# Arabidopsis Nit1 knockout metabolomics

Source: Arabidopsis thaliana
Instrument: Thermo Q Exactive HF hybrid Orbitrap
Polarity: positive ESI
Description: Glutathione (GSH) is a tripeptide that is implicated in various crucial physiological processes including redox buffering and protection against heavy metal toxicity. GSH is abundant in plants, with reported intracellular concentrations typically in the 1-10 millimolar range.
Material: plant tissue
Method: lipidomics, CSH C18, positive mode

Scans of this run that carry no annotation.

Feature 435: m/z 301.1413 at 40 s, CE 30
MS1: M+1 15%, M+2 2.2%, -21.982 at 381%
74.1137 11
106.0655 15
107.2345 10
123.5004 10
219.2452 19
301.1437 999

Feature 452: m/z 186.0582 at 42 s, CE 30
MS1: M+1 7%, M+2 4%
84.9599 7
93.0574 11
106.0653 58
168.0479 18
186.0583 999

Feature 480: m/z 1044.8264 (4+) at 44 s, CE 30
70.0652 612
72.0810 570
86.0964 505
120.0811 745
183.1491 467
211.1446 657
344.1276 851
737.2896 435
850.3754 999
928.8769 600
1030.0881 483
1103.1230 451
1103.6156 544
1109.9685 437
1110.3044 477
1238.2086 611
1238.7095 534
1393.2900 514

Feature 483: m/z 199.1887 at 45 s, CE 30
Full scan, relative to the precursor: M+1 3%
74.0966 17
84.9599 38
102.9705 5
199.1889 999

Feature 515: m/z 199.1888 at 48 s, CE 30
74.0964 19
84.9599 29
199.1889 999

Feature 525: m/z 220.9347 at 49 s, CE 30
90.9768 999

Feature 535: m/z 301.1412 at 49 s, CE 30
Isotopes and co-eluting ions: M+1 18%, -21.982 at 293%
106.0650 18
133.1023 10
145.1009 9
162.9642 8
173.1330 17
219.2316 20
289.8585 9
301.1436 999

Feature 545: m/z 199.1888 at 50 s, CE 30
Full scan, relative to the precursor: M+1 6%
74.0966 15
84.9598 27
199.1889 999

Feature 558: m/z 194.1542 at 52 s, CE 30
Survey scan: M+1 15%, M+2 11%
98.0599 14
104.0707 13
135.0440 47
194.1541 999

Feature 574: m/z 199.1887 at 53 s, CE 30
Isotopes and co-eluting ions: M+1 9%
74.0965 16
84.9600 18
100.0757 8
199.1890 999

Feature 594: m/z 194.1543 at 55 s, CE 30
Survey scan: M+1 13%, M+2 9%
98.0601 12
104.0705 13
135.0442 42
194.1542 999

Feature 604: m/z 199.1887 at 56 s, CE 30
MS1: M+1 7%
74.0966 18
83.0854 8
84.9599 17
100.0759 9
199.1889 999

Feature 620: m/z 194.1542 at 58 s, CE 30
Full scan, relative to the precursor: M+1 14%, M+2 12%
98.0603 16
104.0705 13
135.0442 45
194.1541 999

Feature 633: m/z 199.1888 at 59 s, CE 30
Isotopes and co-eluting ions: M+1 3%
74.0967 16
84.9597 16
100.0757 8
199.1888 999

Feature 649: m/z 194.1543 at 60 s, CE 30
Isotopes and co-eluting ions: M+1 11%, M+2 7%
98.0602 14
104.0708 15
135.0442 41
194.1542 999

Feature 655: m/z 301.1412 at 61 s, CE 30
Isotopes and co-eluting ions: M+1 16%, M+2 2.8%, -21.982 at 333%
106.0655 14
130.0858 9
219.2146 11
301.1434 999

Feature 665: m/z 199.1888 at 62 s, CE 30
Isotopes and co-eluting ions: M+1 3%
74.0965 15
84.9599 9
199.1889 999

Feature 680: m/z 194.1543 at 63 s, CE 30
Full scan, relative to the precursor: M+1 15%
98.0599 13
104.0706 15
135.0443 40
194.1542 999

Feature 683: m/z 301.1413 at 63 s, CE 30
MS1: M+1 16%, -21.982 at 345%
87.0442 7
107.0689 10
135.0437 8
214.1694 8
301.1434 999

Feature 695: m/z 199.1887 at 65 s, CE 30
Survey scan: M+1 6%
74.0965 18
84.9597 12
100.0761 9
199.1889 999

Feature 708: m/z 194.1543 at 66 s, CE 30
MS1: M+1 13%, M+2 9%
98.0602 11
104.0709 15
135.0441 42
194.1541 999

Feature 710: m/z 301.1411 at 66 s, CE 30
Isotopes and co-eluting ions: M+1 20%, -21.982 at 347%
80.9483 7
102.9452 6
198.9489 8
219.2025 12
301.1433 999

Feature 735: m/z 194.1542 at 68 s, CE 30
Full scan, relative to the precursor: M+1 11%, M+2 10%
98.0598 12
104.0709 17
135.0443 44
194.1541 999

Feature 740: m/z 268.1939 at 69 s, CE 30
211.1232 999
253.1704 138
268.1932 888

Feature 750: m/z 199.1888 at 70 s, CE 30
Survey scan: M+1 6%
74.0966 18
84.9598 11
199.1890 999

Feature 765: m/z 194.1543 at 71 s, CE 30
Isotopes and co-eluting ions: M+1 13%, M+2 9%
98.0602 11
104.0709 15
135.0442 46
194.1542 999

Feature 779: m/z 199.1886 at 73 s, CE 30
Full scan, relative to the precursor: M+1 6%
74.0965 16
84.9596 8
199.1890 999

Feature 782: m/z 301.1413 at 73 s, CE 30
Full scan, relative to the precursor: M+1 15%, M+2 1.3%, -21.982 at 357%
214.9871 25
301.1416 999

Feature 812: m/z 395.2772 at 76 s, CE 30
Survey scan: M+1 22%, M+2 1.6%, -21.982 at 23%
213.6963 11
395.2771 999

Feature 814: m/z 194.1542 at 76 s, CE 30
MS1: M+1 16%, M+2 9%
98.0602 10
104.0707 20
129.0728 10
135.0441 45
194.1541 999

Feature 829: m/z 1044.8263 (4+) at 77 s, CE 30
70.0653 905
72.0809 624
86.0965 776
120.0810 948
169.0973 375
183.1494 679
211.1443 704
360.1222 637
866.3728 999
867.3724 428
923.2146 442
923.5431 729
923.8723 545
1095.6171 443
1229.7089 443
1230.2074 665
1384.7963 681
1385.2949 446

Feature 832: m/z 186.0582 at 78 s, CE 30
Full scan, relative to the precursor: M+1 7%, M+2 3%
84.9596 6
93.0573 12
106.0653 62
168.0478 19
186.0583 999

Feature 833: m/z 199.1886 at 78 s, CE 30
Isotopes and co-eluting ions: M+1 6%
74.0965 17
199.1889 999

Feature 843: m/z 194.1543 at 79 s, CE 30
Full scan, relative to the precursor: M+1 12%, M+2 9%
98.0606 15
104.0706 14
135.0443 41
194.1542 999

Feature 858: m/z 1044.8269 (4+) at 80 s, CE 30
70.0653 739
72.0809 637
86.0966 761
120.0810 891
183.1496 657
211.1444 712
270.1816 359
360.1225 551
866.3722 999
867.3749 443
923.5445 583
923.8737 443
1095.6199 334
1229.7129 342
1230.2078 507
1230.7080 413
1384.7969 505
1385.2970 404

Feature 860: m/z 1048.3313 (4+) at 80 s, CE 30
70.0653 902
72.0810 607
86.0966 898
120.0810 985
183.1493 741
190.0535 919
211.1443 748
374.1386 467
880.3870 999
923.5436 925
923.8741 465
1095.1213 508
1095.6163 499
1230.2112 823
1230.7040 479
1384.2958 479
1384.7977 803
1385.2944 526

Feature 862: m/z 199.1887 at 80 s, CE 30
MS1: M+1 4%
74.0965 18
84.9596 10
199.1889 999

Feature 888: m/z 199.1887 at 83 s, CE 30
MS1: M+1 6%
74.0966 14
84.9597 11
199.1889 999

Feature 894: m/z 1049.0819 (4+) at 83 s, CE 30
70.0653 754
72.0810 542
86.0965 915
120.0808 999
169.0969 487
183.1497 698
190.0536 768
211.1444 903
367.2331 453
880.3885 811
881.3763 488
923.5459 643
923.8715 697
1095.6141 445
1230.2133 717
1230.6978 486
1384.7915 739
1385.2993 862

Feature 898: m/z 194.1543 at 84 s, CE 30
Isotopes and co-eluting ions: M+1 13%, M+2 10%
98.0603 15
104.0707 19
135.0442 49
194.1541 999

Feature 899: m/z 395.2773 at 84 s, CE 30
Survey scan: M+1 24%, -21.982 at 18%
216.7955 11
395.2772 999

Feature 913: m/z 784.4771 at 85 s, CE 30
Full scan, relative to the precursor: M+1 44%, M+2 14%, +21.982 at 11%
86.0965 89
125.0000 48
184.0735 999
784.4761 133

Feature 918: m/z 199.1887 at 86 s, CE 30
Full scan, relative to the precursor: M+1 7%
74.0965 13
199.1890 999

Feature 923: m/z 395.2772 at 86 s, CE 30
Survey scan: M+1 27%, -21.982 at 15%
95.0495 6
395.2772 999

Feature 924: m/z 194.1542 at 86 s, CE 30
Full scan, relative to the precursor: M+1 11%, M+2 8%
98.0601 13
104.0709 15
135.0441 44
194.1541 999

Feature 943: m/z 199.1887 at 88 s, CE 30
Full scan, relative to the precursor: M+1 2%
74.0964 17
80.9479 8
84.9596 8
97.0648 8
115.0757 18
199.1889 999

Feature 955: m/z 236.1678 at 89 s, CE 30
104.0707 999
133.1042 128
141.0003 116
171.1196 177
219.0479 400
236.1685 435

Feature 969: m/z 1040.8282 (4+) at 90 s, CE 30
70.0653 904
72.0810 633
86.0966 712
120.0810 999
183.1496 553
211.1446 683
344.1279 855
737.2919 438
850.3770 894
923.5452 679
923.8759 578
1095.6222 461
1145.1493 394
1229.7130 520
1230.2086 674
1230.7051 462
1384.7955 537
1385.2979 473

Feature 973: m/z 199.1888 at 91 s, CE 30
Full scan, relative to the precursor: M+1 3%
74.0963 14
199.1890 999

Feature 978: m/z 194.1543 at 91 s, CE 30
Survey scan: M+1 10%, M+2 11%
98.0600 15
104.0707 17
135.0443 48
194.1542 999

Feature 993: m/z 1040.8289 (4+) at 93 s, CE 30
70.0653 775
72.0809 562
86.0965 621
120.0810 839
183.1495 587
211.1444 629
344.1279 798
737.2874 405
850.3765 999
923.2149 424
923.5441 756
923.8754 630
1095.6199 502
1229.7113 534
1230.2073 735
1230.7053 562
1384.7941 629
1385.2935 458

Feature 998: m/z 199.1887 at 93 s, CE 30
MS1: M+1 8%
74.0965 13
111.1167 8
199.1889 999

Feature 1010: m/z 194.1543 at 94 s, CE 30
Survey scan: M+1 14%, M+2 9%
98.0601 12
104.0706 17
129.0731 9
135.0441 38
194.1541 999

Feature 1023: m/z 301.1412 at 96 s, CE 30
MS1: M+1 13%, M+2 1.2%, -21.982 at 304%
123.0230 6
209.2643 7
301.1433 999

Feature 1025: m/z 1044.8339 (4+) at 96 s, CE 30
70.0653 893
72.0810 703
86.0966 678
120.0811 999
183.1496 677
211.1444 739
358.1435 690
864.3930 881
923.2183 516
923.5439 884
923.8733 614
1095.6213 505
1104.6412 432
1229.7170 533
1230.2091 844
1230.7054 447
1384.7976 733
1385.2975 598

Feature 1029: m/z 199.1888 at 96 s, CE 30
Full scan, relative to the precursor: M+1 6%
74.0965 15
84.9598 8
100.0760 8
199.1890 999

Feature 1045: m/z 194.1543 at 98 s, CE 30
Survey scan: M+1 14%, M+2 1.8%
98.0603 15
104.0708 17
129.0730 9
135.0444 39
194.1542 999

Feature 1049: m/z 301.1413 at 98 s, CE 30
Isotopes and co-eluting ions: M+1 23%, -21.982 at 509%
86.0469 8
95.8839 8
106.0652 9
185.7893 8
301.1435 999

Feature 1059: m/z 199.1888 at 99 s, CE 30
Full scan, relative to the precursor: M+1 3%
74.0967 17
83.0856 7
100.0757 9
199.1890 999

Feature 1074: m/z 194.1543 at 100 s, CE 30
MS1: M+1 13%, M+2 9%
98.0601 11
104.0708 18
135.0442 41
194.1542 999
